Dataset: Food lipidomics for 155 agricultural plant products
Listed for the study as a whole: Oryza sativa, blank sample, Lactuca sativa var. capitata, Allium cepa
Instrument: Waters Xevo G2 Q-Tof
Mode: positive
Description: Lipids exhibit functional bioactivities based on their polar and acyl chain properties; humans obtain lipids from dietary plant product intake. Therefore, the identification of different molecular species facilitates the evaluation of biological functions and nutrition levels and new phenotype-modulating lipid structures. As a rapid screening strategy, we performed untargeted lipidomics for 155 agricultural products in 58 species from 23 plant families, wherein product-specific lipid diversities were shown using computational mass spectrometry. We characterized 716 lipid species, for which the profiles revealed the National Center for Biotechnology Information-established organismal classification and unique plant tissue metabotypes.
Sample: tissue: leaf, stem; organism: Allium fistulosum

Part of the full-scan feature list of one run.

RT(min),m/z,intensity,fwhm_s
6.56,1034.820,5.4e2,4
6.56,823.675,4.9e2,16
6.57,392.292,4.5e2,4
6.57,1038.768,4.2e2,2
6.58,783.648,1.5e3,9
6.58,894.527,1.2e3,4
6.58,149.025,1.0e3,42
6.58,754.735,7.8e2,4
6.58,718.662,6.8e2,4
6.59,130.051,3.2e2,3
6.60,1032.800,1.5e3,6
6.60,893.563,6.2e2,4
6.60,885.726,5.1e2,3
6.60,783.559,4.5e2,3
6.60,659.613,3.5e2,3
6.60,786.688,3.4e2,5
6.60,871.482,3.3e2,4
6.61,149.933,1.4e3,5
6.61,719.675,6.3e2,3
6.61,857.719,5.0e2,2
6.61,645.587,4.9e2,2
6.61,690.490,3.2e2,4
6.61,911.766,2.9e2,4
6.61,397.385,7.0e2,8
6.61,714.499,5.3e2,7
6.61,167.040,4.3e2,2
6.61,897.702,3.6e2,4
6.62,910.741,1.1e3,4
6.62,710.474,6.1e2,4
6.62,853.719,5.7e2,2
6.62,563.578,1.2e3,4
6.62,865.693,7.2e2,4
6.62,1033.823,5.0e2,2
6.62,875.526,4.5e2,1
6.62,766.607,3.8e2,6
6.62,199.175,3.7e2,3
6.62,886.725,3.6e2,2
6.62,241.708,3.2e2,2
6.62,591.611,2.8e2,5
6.63,846.706,5.4e2,3
6.63,750.634,4.6e2,3
6.63,622.601,3.9e2,3
6.63,785.554,3.3e2,2
6.63,884.725,6.8e2,8
6.63,874.728,4.2e2,2
6.63,881.660,3.7e2,4
6.63,880.612,3.5e2,2
6.63,814.635,3.1e2,1
6.63,912.765,2.8e2,3
6.64,865.679,7.8e2,5
6.64,1010.838,7.3e2,2
6.64,688.479,7.1e2,5
6.64,545.565,6.0e2,2
6.64,783.618,4.5e2,1
6.64,858.727,4.2e2,6
6.64,641.559,4.0e2,2
6.64,575.504,2.9e2,4
6.64,650.632,2.8e2,6
6.64,1058.817,1.4e3,3
6.64,782.561,1.2e3,5
6.64,888.763,8.8e2,2
6.64,698.683,6.8e2,3
6.64,167.032,3.5e2,2
6.64,633.559,3.2e2,1
6.65,758.581,1.2e3,2
6.65,828.714,1.1e3,3
6.65,894.544,7.5e2,5
6.65,780.560,5.3e2,4
6.65,866.702,4.2e2,2
6.65,856.681,5.5e2,1
6.65,911.765,5.4e2,3
6.65,750.615,4.6e2,1
6.65,889.781,3.7e2,2
6.65,907.531,3.2e2,4
6.65,170.133,7.9e2,3
6.65,738.700,4.7e2,3
6.65,689.501,4.6e2,7
6.65,874.562,4.3e2,2
6.65,760.576,3.9e2,1
6.65,929.785,3.7e2,1
6.65,118.089,3.6e2,4
6.65,466.471,3.5e2,2
6.65,715.514,3.2e2,14
6.65,779.657,3.1e2,2
6.65,241.206,2.8e2,3
6.66,632.565,6.4e2,6
6.66,889.756,3.2e2,4
6.66,784.552,2.9e2,2
6.66,427.375,2.8e2,2
6.66,169.136,2.6e2,3
6.66,892.527,8.8e2,4
6.66,884.732,6.0e2,5
6.66,872.744,3.6e2,5
6.66,846.731,3.3e2,2
6.67,465.470,1.0e3,4
6.67,688.495,8.0e2,3
6.67,279.162,4.4e2,2
6.67,765.629,4.3e2,3
6.67,1137.559,4.3e2,2
6.67,930.616,4.3e2,3
